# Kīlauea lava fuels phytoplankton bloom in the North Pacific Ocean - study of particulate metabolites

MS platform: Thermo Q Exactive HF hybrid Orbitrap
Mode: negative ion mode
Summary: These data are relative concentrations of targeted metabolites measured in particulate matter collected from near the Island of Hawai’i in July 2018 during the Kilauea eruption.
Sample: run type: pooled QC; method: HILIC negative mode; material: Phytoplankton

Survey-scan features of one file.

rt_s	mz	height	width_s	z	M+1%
933	107.049	8.5e4	7	-	-
934	341.827	2.0e5	42	-	-
934	85.028	8.6e4	6	-	-
934	288.832	6.7e4	8	-	-
934	206.163	6.5e4	5	-	-
934	60.957	1.9e5	12	-	-
934	458.768	1.4e5	11	-	-
934	121.043	8.2e4	9	-	-
934	84.008	7.7e4	9	-	-
934	95.951	6.8e4	8	-	-
935	61.009	1.1e5	15	-	-
935	521.739	8.7e4	13	-	-
935	283.630	6.9e4	15	-	-
936	466.757	9.8e4	21	-	-
936	138.984	7.4e4	9	-	-
937	284.855	1.2e5	48	-	-
937	176.933	7.7e4	11	-	-
938	61.115	3.6e5	22	-	-
938	393.807	1.2e5	37	-	-
938	238.879	7.2e4	16	-	-
939	60.967	3.2e5	12	-	-
939	108.936	1.5e5	31	-	-
939	461.769	1.3e5	30	-	-
939	91.029	1.3e5	10	-	-
939	256.877	9.7e4	11	-	-
939	534.766	6.2e4	9	-	-
940	401.797	1.2e5	11	-	-
940	342.825	1.2e5	29	-	-
940	570.727	8.3e4	33	-	-
941	191.019	1.4e5	24	-	-
943	334.836	1.6e5	13	-	-
943	458.768	7.7e4	19	-	-
944	260.840	1.7e5	20	-	-
944	261.836	1.5e5	15	-	-
944	85.028	8.4e4	29	-	-
945	60.967	2.9e5	9	-	-
946	227.751	1.3e5	12	-	-
946	303.828	1.1e5	14	-	-
946	60.975	1.0e5	26	-	-
946	60.977	8.5e4	8	-	-
